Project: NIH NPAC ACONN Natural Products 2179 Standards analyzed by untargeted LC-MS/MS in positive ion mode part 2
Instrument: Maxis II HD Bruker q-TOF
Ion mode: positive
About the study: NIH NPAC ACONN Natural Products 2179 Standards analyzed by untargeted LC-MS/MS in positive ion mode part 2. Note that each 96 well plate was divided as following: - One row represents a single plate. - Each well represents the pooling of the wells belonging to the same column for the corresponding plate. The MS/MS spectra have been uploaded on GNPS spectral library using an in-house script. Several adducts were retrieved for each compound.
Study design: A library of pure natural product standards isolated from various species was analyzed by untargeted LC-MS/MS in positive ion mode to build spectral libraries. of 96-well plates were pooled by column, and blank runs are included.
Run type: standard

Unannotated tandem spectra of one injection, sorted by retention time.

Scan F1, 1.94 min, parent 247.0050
#1 90.9020|17
#2 108.9135|6
#3 109.9774|7
#4 125.0031|24
#5 125.9720|9
#6 126.9240|8
#7 140.9931|20
#8 143.0128|37
#9 143.9840|39
#10 153.8926|38
#11 157.0121|5
#12 158.9639|6
#13 159.0065|100
#14 168.9182|45
#15 168.9899|46
#16 169.9956|9
#17 171.9053|75
#18 185.0103|6
#19 186.9280|77
#20 187.0015|70
#21 189.9160|18
#22 204.9389|9

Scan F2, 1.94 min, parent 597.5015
#1 136.9753|13
#2 163.0792|5
#3 172.9990|6
#4 175.9895|6
#5 233.0725|5
#6 247.9353|5
#7 317.9328|5
#8 433.4853|4
#9 433.9467|9
#10 498.4966|10
#11 498.9918|4
#12 507.4966|11
#13 508.5027|4
#14 519.4935|17
#15 519.9944|7
#16 520.5010|6
#17 528.4996|100
#18 528.9962|10
#19 537.4803|5
#20 537.5091|6
#21 537.9570|4
#22 565.9623|4

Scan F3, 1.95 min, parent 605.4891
#1 120.9411|5
#2 137.9206|4
#3 150.9498|7
#4 152.9481|44
#5 155.9328|15
#6 168.9637|10
#7 170.9586|100
#8 188.9690|22
#9 209.1431|5
#10 250.9121|5
#11 317.9478|5
#12 321.9189|5
#13 442.0205|5
#14 527.4745|5
#15 536.4775|8
#16 544.4916|5
#17 545.4899|57
#18 546.0005|12
#19 546.4890|12
#20 565.9612|8
#21 566.4836|5
#22 575.4924|8

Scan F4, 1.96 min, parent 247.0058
#1 79.0223|4
#2 90.9035|10
#3 108.9146|14
#4 125.0007|16
#5 127.9865|4
#6 140.9938|20
#7 143.0123|51
#8 143.9839|43
#9 151.8991|4
#10 153.8942|26
#11 157.0105|5
#12 159.0077|100
#13 168.9179|38
#14 168.9919|48
#15 171.9059|59
#16 173.9026|10
#17 178.9486|5
#18 185.0083|6
#19 186.9294|54
#20 187.0027|53
#21 189.9155|13
#22 204.9399|12

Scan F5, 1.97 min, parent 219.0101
#1 78.9975|10
#2 88.9995|5
#3 91.0551|4
#4 95.0041|5
#5 99.0023|11
#6 109.0070|5
#7 130.0710|3
#8 134.9824|5
#9 140.9969|21
#10 143.9364|4
#11 143.9847|59
#12 144.0827|4
#13 145.0888|4
#14 146.0950|6
#15 147.9283|4
#16 153.9306|5
#17 158.9521|21
#18 159.0080|100
#19 159.0712|4
#20 161.0008|3
#21 200.9988|4
#22 201.0510|5

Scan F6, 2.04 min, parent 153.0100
#1 78.9793|5
#2 78.9957|30
#3 79.0199|9
#4 88.9669|8
#5 88.9946|11
#6 90.9778|9
#7 92.0048|5
#8 97.0070|100
#9 100.9960|8
#10 101.0134|19
#11 104.9933|21
#12 109.0109|7
#13 110.0171|16
#14 118.0134|9
#15 118.9831|6
#16 123.0091|18
#17 132.0153|15
#18 139.0000|12
#19 140.9803|50
#20 141.0199|27
#21 141.9817|14
#22 150.9607|7

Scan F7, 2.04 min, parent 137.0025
#1 77.9866|35
#2 78.9949|5
#3 85.9490|3
#4 86.0037|30
#5 86.9677|12
#6 86.9922|93
#7 87.9984|7
#8 89.0018|4
#9 89.0555|5
#10 95.0090|100
#11 96.0000|85
#12 98.9771|5
#13 99.0056|4
#14 100.0194|6
#15 103.8600|4
#16 104.0151|53
#17 105.9378|4
#18 106.9989|6
#19 109.9904|8
#20 116.0069|33
#21 118.9487|4
#22 125.0118|11

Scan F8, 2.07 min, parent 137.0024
#1 71.0061|4
#2 76.9382|3
#3 77.9837|15
#4 86.0028|42
#5 86.9920|89
#6 87.9243|6
#7 87.9997|7
#8 95.0086|100
#9 95.9981|81
#10 96.9627|3
#11 97.0061|9
#12 99.0064|3
#13 101.0070|4
#14 104.0146|46
#15 105.0107|6
#16 107.0009|3
#17 107.9901|3
#18 108.0146|10
#19 108.9960|4
#20 109.9887|3
#21 116.0076|11
#22 116.9962|7

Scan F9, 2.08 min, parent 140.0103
#1 77.9867|4
#2 78.9952|32
#3 95.0288|6
#4 97.0074|66
#5 99.0050|100
#6 101.9946|6
#7 104.9603|8
#8 105.0419|4
#9 107.9577|7
#10 109.9775|7
#11 110.0090|25
#12 110.9971|8
#13 117.0118|17
#14 118.9930|6
#15 123.9687|5
#16 124.9645|16
#17 125.0011|6
#18 125.9736|22
#19 127.9890|5
#20 131.9979|10
#21 137.9434|7

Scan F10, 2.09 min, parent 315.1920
#1 83.0597|7
#2 91.0526|3
#3 111.0545|75
#4 112.0576|6
#5 149.0634|4
#6 151.0803|3
#7 157.0607|35
#8 158.0601|5
#9 172.1130|2
#10 179.9931|2
#11 181.1273|3
#12 197.0752|2
#13 229.0596|2
#14 237.1806|2
#15 238.0808|2
#16 254.0866|2
#17 261.1489|2
#18 269.1893|9
#19 270.0957|2
#20 271.1085|2
#21 275.0672|4
#22 315.1917|100

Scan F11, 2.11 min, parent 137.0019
#1 76.9977|4
#2 77.9874|23
#3 79.0554|5
#4 86.0028|26
#5 86.9640|5
#6 86.9920|31
#7 87.9953|5
#8 88.9943|2
#9 90.9788|2
#10 91.8732|2
#11 94.9684|4
#12 95.0090|100
#13 95.9988|43
#14 99.0070|9
#15 101.9985|2
#16 104.0142|32
#17 105.0151|2
#18 108.0106|3
#19 109.9781|3
#20 116.0041|4
#21 116.9961|3
#22 125.0083|3

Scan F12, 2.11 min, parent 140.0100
#1 78.9962|47
#2 80.9919|14
#3 87.9910|21
#4 88.9913|11
#5 92.9912|12
#6 97.0077|66
#7 99.0038|100
#8 107.0077|14
#9 109.0005|13
#10 110.0115|10
#11 117.0028|21
#12 118.0165|8
#13 119.0157|41
#14 122.9531|21
#15 122.9788|16
#16 124.9647|37
#17 125.0009|28
#18 125.9785|7
#19 127.8471|13

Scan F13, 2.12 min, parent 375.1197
#1 71.0504|8
#2 117.0708|6
#3 137.0609|5
#4 149.0635|7
#5 171.0553|9
#6 213.0963|6
#7 214.0538|6
#8 217.0641|9
#9 241.0889|7
#10 243.0788|11
#11 259.1033|7
#12 260.1160|7
#13 269.1022|6
#14 270.0934|5
#15 276.1264|6
#16 283.1170|7
#17 285.1122|11
#18 287.0679|9
#19 314.1331|6
#20 357.1474|10
#21 358.1113|7
#22 375.1184|100

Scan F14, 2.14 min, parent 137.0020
#1 76.9958|6
#2 77.9862|28
#3 82.9830|3
#4 86.0021|31
#5 86.9922|71
#6 87.9282|5
#7 87.9941|11
#8 89.0831|4
#9 90.0029|2
#10 95.0082|100
#11 95.9989|62
#12 97.0016|5
#13 99.0051|4
#14 100.9918|3
#15 101.9807|2
#16 104.0145|73
#17 108.0099|4
#18 115.9831|2
#19 116.0076|10
#20 118.9925|2
#21 119.9218|5
#22 122.9744|3

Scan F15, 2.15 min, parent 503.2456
#1 87.0415|15
#2 103.0391|100
#3 123.0249|10
#4 133.0850|18
#5 147.0658|6
#6 163.0175|11
#7 163.0964|8
#8 172.9971|6
#9 191.0945|7
#10 207.0453|30
#11 207.1233|10
#12 235.1195|14
#13 277.0927|8
#14 279.1513|7
#15 323.1696|9
#16 339.1970|7
#17 397.2044|13
#18 406.1514|6
#19 443.2118|23
#20 444.2430|6
#21 467.1710|25
#22 486.1700|10

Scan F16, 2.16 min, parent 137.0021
#1 72.9433|4
#2 72.9927|5
#3 76.9997|8
#4 77.9887|47
#5 79.9602|5
#6 81.0381|4
#7 86.0030|49
#8 86.9070|5
#9 86.9930|66
#10 87.9290|10
#11 95.0083|97
#12 95.1119|4
#13 95.9995|100
#14 97.0050|13
#15 98.0021|4
#16 99.0047|6
#17 102.9515|4
#18 104.0131|29
#19 105.0109|4
#20 109.9878|4
#21 116.0055|25
#22 125.0088|9

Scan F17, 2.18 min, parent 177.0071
#1 76.9967|6
#2 77.9920|5
#3 85.9820|4
#4 86.0032|36
#5 87.0008|13
#6 87.9971|8
#7 95.0090|100
#8 96.0064|26
#9 97.0055|13
#10 104.0144|42
#11 105.0126|12
#12 108.9916|6
#13 116.0064|21
#14 117.0041|17
#15 118.0000|14
#16 125.0110|14
#17 126.0090|10
#18 127.0069|2
#19 137.0031|3
#20 146.0065|11
#21 147.0053|12
#22 174.9866|3

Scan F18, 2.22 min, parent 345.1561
#1 88.0473|5
#2 105.0325|4
#3 144.9492|5
#4 158.0592|5
#5 159.0745|11
#6 160.0766|38
#7 161.0821|17
#8 186.0527|14
#9 187.0663|4
#10 188.0611|4
#11 212.1073|12
#12 213.1149|4
#13 246.1115|6
#14 247.1182|38
#15 258.1171|9
#16 259.1165|4
#17 272.0981|6
#18 273.0964|19
#19 325.9575|4
#20 327.1450|9
#21 328.1520|4
#22 345.1567|100

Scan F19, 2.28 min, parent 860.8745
#1 133.0654|24
#2 161.0580|25
#3 173.1376|22
#4 179.0713|19
#5 183.1182|30
#6 201.1272|49
#7 202.1314|20
#8 203.0627|22
#9 282.8358|31
#10 293.1031|46
#11 303.1127|27
#12 303.1413|21
#13 311.1121|29
#14 337.0969|26
#15 355.1110|24
#16 449.1833|87
#17 449.6768|50
#18 450.1942|33
#19 568.1224|23
#20 579.2616|20
#21 580.2471|100
#22 580.7532|25

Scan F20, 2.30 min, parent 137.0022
#1 69.9856|6
#2 74.0003|5
#3 76.9947|9
#4 77.9876|37
#5 78.0809|5
#6 78.9885|5
#7 80.0100|11
#8 86.0021|24
#9 86.9923|100
#10 89.9999|6
#11 95.0088|100
#12 95.1073|8
#13 95.9987|100
#14 97.0042|23
#15 104.0142|75
#16 105.0036|13
#17 107.0021|5
#18 108.0072|8
#19 116.0054|25
#20 116.9960|6
#21 125.0128|24
#22 126.0059|8

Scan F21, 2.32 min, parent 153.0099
#1 78.9966|39
#2 79.0215|10
#3 90.9784|8
#4 94.9741|6
#5 97.0073|100
#6 98.9807|6
#7 100.9872|6
#8 101.0137|27
#9 102.0111|6
#10 104.9594|11
#11 104.9933|24
#12 108.9491|7
#13 108.9900|15
#14 109.0126|11
#15 110.0193|26
#16 114.0031|15
#17 118.0097|7
#18 123.0092|10
#19 138.9982|11
#20 140.9799|29
#21 141.0145|48
#22 141.9902|13

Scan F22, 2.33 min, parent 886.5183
#1 73.0278|8
#2 87.0429|29
#3 89.0589|100
#4 111.0437|37
#5 113.0582|10
#6 133.0860|75
#7 155.0720|32
#8 157.0873|8
#9 175.0956|10
#10 177.1116|36
#11 195.1238|16
#12 199.0957|19
#13 221.1375|13
#14 243.1228|29
#15 283.1754|9
#16 287.1484|41
#17 305.1589|9
#18 331.1784|37
#19 375.2034|17
#20 869.4992|87
#21 870.5107|22
#22 886.5262|44

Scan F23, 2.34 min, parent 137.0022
#1 69.9823|3
#2 74.0155|4
#3 76.9991|7
#4 77.9873|29
#5 78.9935|10
#6 85.9648|3
#7 86.0022|37
#8 86.9927|71
#9 87.1026|3
#10 87.9242|7
#11 87.9995|3
#12 90.9455|3
#13 95.0082|81
#14 95.9985|100
#15 97.0051|13
#16 97.9958|3
#17 102.9487|4
#18 104.0144|50
#19 108.0111|5
#20 109.9884|2
#21 116.0049|10
#22 125.0139|5

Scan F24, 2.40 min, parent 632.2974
#1 91.0536|19
#2 118.0639|27
#3 187.0891|32
#4 215.0825|34
#5 229.1341|16
#6 247.1476|16
#7 257.1263|74
#8 261.1598|39
#9 285.1096|22
#10 289.0528|28
#11 289.1519|17
#12 301.1214|42
#13 303.1348|15
#14 310.1286|42
#15 313.0850|16
#16 317.1328|20
#17 326.1415|59
#18 329.1502|94
#19 331.0974|100
#20 349.1042|48
#21 363.1217|23
#22 381.1288|17

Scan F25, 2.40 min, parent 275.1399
#1 84.0797|44
#2 91.0536|100
#3 92.0568|6
#4 103.0555|3
#5 107.0122|4
#6 115.0550|3
#7 117.0693|3
#8 118.0658|15
#9 126.9994|3
#10 129.1035|10
#11 131.0870|3
#12 133.1020|3
#13 134.1008|3
#14 136.0759|11
#15 142.0759|3
#16 144.0531|3
#17 160.0679|3
#18 179.1044|5
#19 197.1192|7
#20 202.1272|3
#21 230.1145|6
#22 247.1508|9

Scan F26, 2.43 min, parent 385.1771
#1 91.0550|100
#2 118.0620|9
#3 152.9428|9
#4 157.0613|10
#5 179.0248|13
#6 187.0849|11
#7 188.9682|12
#8 217.0347|9
#9 217.0982|24
#10 217.1676|10
#11 227.0915|16
#12 238.0481|8
#13 239.0580|8
#14 247.1030|17
#15 259.1091|18
#16 263.0785|11
#17 265.1340|14
#18 281.1132|10
#19 282.1246|11
#20 307.1227|13
#21 331.0949|8
#22 385.1723|76

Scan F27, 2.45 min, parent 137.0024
#1 71.0063|4
#2 73.9822|4
#3 74.0101|5
#4 77.9858|20
#5 78.0191|4
#6 78.9931|4
#7 80.0097|4
#8 85.9731|4
#9 86.0027|33
#10 86.9936|77
#11 87.9265|7
#12 95.0092|100
#13 95.1154|3
#14 95.9989|69
#15 97.0009|5
#16 98.0037|4
#17 104.0130|30
#18 106.9983|4
#19 116.0037|13
#20 118.9482|4
#21 118.9925|3
#22 125.0090|5

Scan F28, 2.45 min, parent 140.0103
#1 78.9948|13
#2 79.0228|8
#3 80.9906|20
#4 88.9940|21
#5 90.9903|5
#6 91.9827|7
#7 97.0084|71
#8 99.0028|100
#9 102.9866|9
#10 106.9554|8
#11 108.9676|4
#12 110.9842|6
#13 117.0154|13
#14 119.0145|19
#15 122.9723|11
#16 124.9649|35
#17 125.0010|8
#18 125.9727|14

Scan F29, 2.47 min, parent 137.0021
#1 76.9998|4
#2 77.9873|29
#3 85.9630|2
#4 86.0038|53
#5 86.9924|90
#6 87.9277|5
#7 90.9258|3
#8 95.0088|100
#9 95.9995|98
#10 99.9953|3
#11 104.0142|45
#12 105.0104|2
#13 106.9989|6
#14 108.0112|4
#15 108.9952|3
#16 109.9860|3
#17 116.0077|18
#18 120.9626|8
#19 125.0120|15

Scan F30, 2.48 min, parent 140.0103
#1 79.0003|15
#2 79.0229|5
#3 80.9899|8
#4 88.9932|10
#5 96.9727|10
#6 97.0070|100
#7 99.0021|47
#8 101.9934|22
#9 106.9576|7
#10 107.9450|13
#11 108.9684|7
#12 109.9788|4
#13 110.0059|15
#14 112.0404|9
#15 116.9984|9
#16 117.0122|10
#17 124.9666|54
#18 125.0014|5
#19 125.9751|24
#20 126.9793|4
#21 127.0112|13

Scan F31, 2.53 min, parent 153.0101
#1 78.9959|48
#2 79.0220|6
#3 90.9830|11
#4 91.0556|9
#5 97.0078|100
#6 100.0046|7
#7 101.0125|21
#8 104.9929|15
#9 107.9878|10
#10 108.9912|8
#11 109.0094|16
#12 110.0181|35
#13 114.0078|9
#14 115.0207|18
#15 118.0155|17
#16 122.9661|6
#17 123.0096|24
#18 138.9996|11
#19 140.9794|32
#20 141.0167|54
#21 142.0187|6
#22 143.0616|8

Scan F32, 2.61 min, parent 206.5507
#1 91.0547|91
#2 92.0566|8
#3 118.0616|5
#4 121.9923|14
#5 129.0228|8
#6 133.0164|7
#7 134.9582|14
#8 134.9802|6
#9 140.0038|8
#10 147.0364|27
#11 152.9287|5
#12 152.9648|5
#13 152.9926|12
#14 156.0319|7
#15 158.0006|5
#16 166.0182|44
#17 174.0475|15
#18 176.0316|15
#19 184.0292|100
#20 196.9582|7
#21 202.0395|94
#22 203.0468|10

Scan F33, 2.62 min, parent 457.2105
#1 91.0528|13
#2 92.0568|4
#3 102.9585|2
#4 121.0672|2
#5 130.1077|2
#6 156.0951|2
#7 202.0369|3
#8 210.0537|3
#9 223.1344|3
#10 239.7923|2
#11 240.0999|100
#12 241.1082|10
#13 258.1065|2
#14 264.1124|3
#15 274.0793|4
#16 274.1117|2
#17 293.0886|3
#18 302.0777|5
#19 320.0583|5
#20 320.0850|9
#21 372.3511|2
#22 397.2421|3

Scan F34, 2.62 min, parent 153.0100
#1 74.9271|6
#2 78.9976|44
#3 79.0197|8
#4 89.0206|6
#5 92.9470|5
#6 97.0071|100
#7 101.0124|13
#8 104.9957|23
#9 106.9757|7
#10 108.9607|6
#11 108.9914|5
#12 109.0107|17
#13 110.0203|12
#14 118.0174|13
#15 118.0452|5
#16 122.9703|13
#17 123.0039|13
#18 124.9875|5
#19 139.0002|11
#20 140.9385|6
#21 141.0182|18
#22 141.9893|15

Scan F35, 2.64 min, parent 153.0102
#1 72.9392|10
#2 78.9955|27
#3 84.0797|8
#4 90.9809|7
#5 97.0077|100
#6 100.0189|7
#7 101.0141|31
#8 104.9700|7
#9 104.9934|29
#10 106.9886|10
#11 109.0111|16
#12 110.0106|8
#13 118.0132|12
#14 122.9706|17
#15 123.0092|16
#16 125.0039|8
#17 132.0139|13
#18 137.0206|7
#19 140.9781|34
#20 141.0169|36
#21 142.9949|16
#22 150.9636|13

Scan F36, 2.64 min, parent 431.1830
#1 91.0542|36
#2 92.0604|6
#3 106.0389|6
#4 108.0558|6
#5 121.0649|42
#6 144.0664|5
#7 171.0547|7
#8 178.0760|4
#9 179.0828|7
#10 206.0707|7
#11 211.1097|22
#12 233.0842|10
#13 234.0889|10
#14 235.0970|5
#15 261.0775|100
#16 262.0826|8
#17 263.0990|11
#18 278.0986|5
#19 289.0700|18
#20 294.0733|5
#21 334.0981|11
#22 353.1092|4

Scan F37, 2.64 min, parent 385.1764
#1 91.0545|100
#2 92.0536|5
#3 119.0845|4
#4 121.0620|6
#5 136.9721|10
#6 141.0145|4
#7 145.0692|5
#8 149.0804|4
#9 154.9837|5
#10 155.0695|4
#11 159.0043|4
#12 170.9556|9
#13 189.0935|5
#14 242.1177|8
#15 248.9719|4
#16 252.1237|4
#17 265.1333|20
#18 295.1056|10
#19 308.0165|4
#20 308.1732|5
#21 341.1748|6
#22 385.1734|69

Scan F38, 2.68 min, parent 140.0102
#1 78.9969|11
#2 79.0201|7
#3 80.9837|8
#4 88.0012|4
#5 97.0066|100
#6 99.0035|75
#7 101.9889|5
#8 104.9945|8
#9 106.9419|11
#10 109.9396|5
#11 110.0085|16
#12 115.0182|6
#13 116.9996|7
#14 117.0168|6
#15 118.9909|9
#16 119.0125|7
#17 123.9728|6
#18 124.9662|24
#19 125.9743|6
#20 127.9894|6
#21 129.9690|10
#22 140.0079|6

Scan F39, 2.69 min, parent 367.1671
#1 79.0520|5
#2 91.0541|100
#3 99.0435|3
#4 99.0572|6
#5 107.0448|4
#6 112.0773|6
#7 121.0658|3
#8 166.0784|4
#9 183.8013|3
#10 216.0889|4
#11 217.0951|9
#12 217.1215|4
#13 229.0921|5
#14 260.1119|3
#15 265.1326|13
#16 275.0660|3
#17 275.0969|3
#18 283.0891|4
#19 291.1968|3
#20 307.1494|10
#21 337.1572|5
#22 367.1667|77

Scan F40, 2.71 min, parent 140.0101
#1 76.9250|8
#2 78.9970|6
#3 79.0213|11
#4 80.9936|8
#5 88.9551|11
#6 88.9959|15
#7 96.9830|11
#8 97.0076|100
#9 99.0029|81
#10 101.9942|10
#11 106.9897|11
#12 108.9328|9
#13 108.9715|15
#14 108.9927|10
#15 110.0080|5
#16 115.0197|5
#17 117.0147|37
#18 119.0166|20
#19 120.9937|5
#20 124.9662|26
#21 125.9720|8
#22 131.9957|12

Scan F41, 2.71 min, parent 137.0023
#1 76.9978|13
#2 77.9868|17
#3 80.0127|2
#4 85.9398|2
#5 86.0033|21
#6 86.9920|58
#7 87.9956|17
#8 95.0080|100
#9 95.9987|56
#10 97.0037|5
#11 104.0134|36
#12 108.0074|2
#13 116.0037|9
#14 117.0240|3
#15 118.9473|3
#16 125.0109|2

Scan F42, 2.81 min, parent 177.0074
#1 76.9994|6
#2 77.9941|6
#3 79.0201|4
#4 86.0026|34
#5 86.9729|3
#6 86.9965|14
#7 87.9978|4
#8 95.0088|100
#9 96.0052|36
#10 97.0040|14
#11 104.0147|51
#12 105.0118|9
#13 107.9979|6
#14 108.9945|9
#15 109.9935|4
#16 116.0061|25
#17 117.0033|20
#18 117.9998|12
#19 125.0108|10
#20 126.0098|10
#21 146.0076|3
#22 147.0062|10

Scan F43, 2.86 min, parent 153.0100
#1 74.9240|19
#2 78.9959|28
#3 96.9803|8
#4 97.0081|100
#5 100.0057|12
#6 101.0191|16
#7 104.9960|27
#8 107.9667|6
#9 108.9901|15
#10 109.0107|28
#11 110.0206|26
#12 118.0186|18
#13 118.9878|6
#14 123.0122|7
#15 124.0077|7
#16 124.9852|15
#17 125.9553|6
#18 132.0135|6
#19 137.9197|6
#20 139.0005|20
#21 140.9884|10
#22 141.0163|19

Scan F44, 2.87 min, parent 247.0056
#1 78.9961|5
#2 90.9061|23
#3 97.0060|8
#4 108.9131|6
#5 109.9753|6
#6 117.0154|6
#7 125.0011|24
#8 140.9956|28
#9 143.0117|59
#10 143.9814|34
#11 153.8949|50
#12 158.0169|6
#13 159.0080|100
#14 168.9171|41
#15 168.9924|45
#16 171.9045|55
#17 171.9826|6
#18 186.9293|56
#19 187.0018|49
#20 189.9196|15
#21 193.0258|5
#22 204.9375|11

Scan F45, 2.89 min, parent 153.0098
#1 72.9326|25
#2 74.9291|22
#3 79.0160|13
#4 97.0067|74
#5 101.0141|100
#6 104.9949|61
#7 106.9769|20
#8 107.9640|16
#9 108.9590|16
#10 109.0122|19
#11 110.0204|26
#12 111.0179|14
#13 114.9948|25
#14 119.9848|13
#15 120.9428|14
#16 122.9724|14
#17 123.0030|19
#18 137.9363|22
#19 140.9427|11
#20 140.9801|44
#21 141.0202|23
#22 141.9873|33

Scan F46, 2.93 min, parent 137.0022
#1 71.0035|2
#2 76.9963|7
#3 77.9877|33
#4 80.0124|3
#5 86.0032|37
#6 86.0483|2
#7 86.9926|67
#8 87.9285|5
#9 87.9985|7
#10 93.1270|3
#11 95.0092|100
#12 95.9746|8
#13 95.9985|84
#14 97.0065|5
#15 99.0037|5
#16 100.9917|2
#17 102.9507|8
#18 104.0139|53
#19 107.9984|2
#20 116.0055|18
#21 116.9976|7
#22 125.0088|3

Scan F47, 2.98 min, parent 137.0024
#1 74.9750|3
#2 75.8893|4
#3 77.9860|19
#4 78.9774|3
#5 85.9790|2
#6 86.0029|31
#7 86.0354|3
#8 86.9929|59
#9 87.9280|5
#10 90.9734|3
#11 95.0086|100
#12 95.9983|72
#13 97.0015|2
#14 98.0012|3
#15 100.9858|4
#16 102.9517|3
#17 104.0154|34
#18 106.9990|3
#19 108.0113|9
#20 109.9886|2
#21 116.0073|11
#22 125.0095|3

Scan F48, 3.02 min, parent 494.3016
#1 95.0839|15
#2 105.0693|11
#3 111.0560|13
#4 124.0352|16
#5 139.0498|41
#6 140.0635|9
#7 146.0630|11
#8 158.0599|10
#9 159.0938|10
#10 163.0428|12
#11 185.0020|12
#12 226.0963|17
#13 244.1073|26
#14 254.0905|34
#15 255.0939|11
#16 272.1026|100
#17 273.1080|21
#18 323.1214|11
#19 368.1878|9
#20 451.1706|24
#21 459.2441|9
#22 476.2911|10

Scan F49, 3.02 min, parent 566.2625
#1 105.0685|10
#2 107.0868|8
#3 135.0773|8
#4 152.0560|27
#5 153.0719|7
#6 161.1024|7
#7 175.0632|10
#8 178.0373|9
#9 185.0940|9
#10 218.0686|6
#11 220.0502|14
#12 259.1718|6
#13 260.0967|6
#14 262.0926|8
#15 287.1653|33
#16 293.1306|7
#17 303.1532|9
#18 304.1517|16
#19 305.1752|36
#20 482.2118|7
#21 548.2939|7
#22 566.2637|100

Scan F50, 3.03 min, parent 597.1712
#1 134.9797|17
#2 152.9906|21
#3 168.9800|8
#4 170.9993|14
#5 186.9906|10
#6 204.9991|13
#7 214.9864|16
#8 232.9975|44
#9 244.9977|9
#10 251.0086|47
#11 265.0047|10
#12 274.9893|45
#13 288.9880|15
#14 293.0011|100
#15 294.0022|14
#16 306.9975|10
#17 311.0111|65
#18 330.9814|11
#19 348.9920|42
#20 367.0016|98
#21 368.0084|11
#22 519.1604|16

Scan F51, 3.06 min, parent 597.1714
#1 134.9792|14
#2 152.9891|16
#3 168.9817|11
#4 171.0002|11
#5 186.9902|9
#6 196.9773|8
#7 205.0004|9
#8 214.9872|27
#9 217.0006|9
#10 232.9967|39
#11 244.9977|7
#12 251.0079|32
#13 274.9915|52
#14 288.9870|8
#15 293.0014|100
#16 306.9977|9
#17 311.0124|60
#18 330.9848|6
#19 348.9917|38
#20 367.0014|96
#21 368.0100|9
#22 519.1581|9

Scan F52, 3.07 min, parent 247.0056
#1 87.9064|9
#2 95.0092|8
#3 104.0178|7
#4 108.9133|9
#5 109.9767|9
#6 125.0014|33
#7 125.9732|10
#8 137.0477|7
#9 140.9967|40
#10 143.0112|67
#11 143.9838|31
#12 153.8944|40
#13 159.0092|93
#14 160.0043|9
#15 168.9193|40
#16 168.9939|35
#17 171.9042|50
#18 171.9779|9
#19 186.9279|96
#20 187.0025|100
#21 189.9179|16
#22 204.9406|8

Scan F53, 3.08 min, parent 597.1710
#1 134.9789|21
#2 152.9890|23
#3 168.9825|8
#4 170.9999|14
#5 186.9912|10
#6 196.9771|11
#7 205.0039|7
#8 214.9877|27
#9 215.9897|6
#10 226.9891|6
#11 232.9991|38
#12 234.9969|11
#13 251.0083|40
#14 256.9821|6
#15 274.9903|37
#16 288.9838|7
#17 293.0013|100
#18 311.0114|53
#19 330.9792|7
#20 348.9898|41
#21 367.0021|84
#22 519.1649|16

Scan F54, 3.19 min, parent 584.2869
#1 81.0686|9
#2 123.1163|57
#3 151.1108|6
#4 162.0272|5
#5 261.0795|22
#6 262.0811|5
#7 263.0915|15
#8 289.0727|33
#9 290.0773|10
#10 306.0967|5
#11 312.1450|4
#12 334.0932|30
#13 335.0965|9
#14 386.1633|7
#15 413.1948|5
#16 439.1805|7
#17 484.1994|75
#18 485.2061|29
#19 486.2029|5
#20 553.2711|100
#21 554.2777|27
#22 584.2856|21

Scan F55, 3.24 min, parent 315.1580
#1 78.9836|4
#2 79.0202|51
#3 81.0698|3
#4 93.0685|7
#5 95.0871|4
#6 105.0483|4
#7 105.0696|13
#8 107.0821|3
#9 109.1018|8
#10 119.0881|5
#11 133.0645|3
#12 139.0753|7
#13 145.1048|6
#14 151.0759|3
#15 163.0823|3
#16 165.0553|10
#17 189.0571|4
#18 191.0963|4
#19 217.0848|4
#20 221.1563|5
#21 287.1645|6
#22 315.1580|100

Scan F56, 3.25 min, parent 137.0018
#1 69.9872|5
#2 73.9793|12
#3 76.9861|8
#4 77.9882|20
#5 78.9872|9
#6 85.8946|11
#7 86.0053|21
#8 86.9926|57
#9 88.0003|6
#10 95.0080|48
#11 95.9989|54
#12 97.0029|16
#13 99.0021|8
#14 104.0159|100
#15 105.0460|11
#16 108.0115|6
#17 109.9884|6
#18 116.0049|25
#19 118.0029|11
#20 118.9945|5
#21 119.0870|6
#22 125.0141|10

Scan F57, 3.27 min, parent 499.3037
#1 91.0513|14
#2 123.1207|36
#3 126.0249|12
#4 136.0380|13
#5 157.1069|14
#6 159.1148|17
#7 163.1082|15
#8 175.1479|16
#9 180.1213|14
#10 211.0744|14
#11 225.0831|18
#12 227.1046|17
#13 243.1358|43
#14 247.1355|18
#15 261.1484|100
#16 270.0512|17
#17 275.1287|21
#18 305.1568|17
#19 314.1614|15
#20 370.1347|12
#21 387.2579|12
#22 389.2259|19

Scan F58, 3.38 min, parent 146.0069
#1 70.9565|12
#2 81.0085|9
#3 86.0023|23
#4 86.9933|22
#5 88.9879|13
#6 90.9462|14
#7 95.0087|100
#8 96.0006|20
#9 96.9835|9
#10 98.9846|6
#11 104.0138|63
#12 107.0198|7
#13 108.9606|10
#14 116.0056|7
#15 116.9089|22
#16 118.9120|27
#17 120.9653|9
#18 124.9338|6
#19 125.9617|4
#20 134.9188|11
#21 135.9172|11

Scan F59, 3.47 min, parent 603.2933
#1 295.1888|8
#2 313.1425|83
#3 314.1440|12
#4 331.1525|100
#5 332.1563|18

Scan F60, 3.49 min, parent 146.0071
#1 70.9581|70
#2 71.9280|30
#3 72.9364|50
#4 77.9711|56
#5 86.9923|59
#6 88.9154|31
#7 90.9318|37
#8 90.9479|100
#9 90.9698|42
#10 91.9500|50
#11 102.9552|33
#12 106.0091|71
#13 106.9237|42
#14 108.9571|38
#15 115.9125|37
#16 116.0066|87
#17 117.0681|38
#18 118.9032|56
#19 134.9178|60

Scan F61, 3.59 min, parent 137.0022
#1 77.9119|6
#2 77.9871|10
#3 79.0252|5
#4 86.0023|14
#5 86.9922|88
#6 91.9852|7
#7 94.9772|6
#8 95.0091|82
#9 95.9984|100
#10 97.0022|2
#11 98.0081|9
#12 99.0004|8
#13 100.9341|4
#14 104.0163|8
#15 116.0052|34
#16 117.9854|7
#17 118.9479|5
#18 120.9616|6
#19 125.0116|7

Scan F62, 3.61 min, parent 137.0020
#1 77.0040|5
#2 77.9862|18
#3 82.1094|2
#4 86.0028|9
#5 86.9921|51
#6 87.9943|11
#7 88.9417|3
#8 94.1155|4
#9 95.0105|100
#10 95.9982|46
#11 97.0040|2
#12 98.0833|3
#13 102.9536|5
#14 104.0130|30
#15 107.0007|8
#16 116.0044|29
#17 116.9958|3
#18 118.9504|8
#19 125.0103|4

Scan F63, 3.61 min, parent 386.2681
#1 83.0502|17
#2 86.0983|6
#3 91.0524|12
#4 105.0627|7
#5 111.0809|13
#6 129.0705|6
#7 131.0838|9
#8 153.0736|13
#9 156.0955|5
#10 157.0989|6
#11 169.1188|6
#12 170.9544|14
#13 182.1104|8
#14 185.0955|8
#15 185.1221|8
#16 188.9632|7
#17 230.9586|6
#18 248.9682|16
#19 264.0717|6
#20 357.9670|6
#21 369.1978|8
#22 386.2653|100
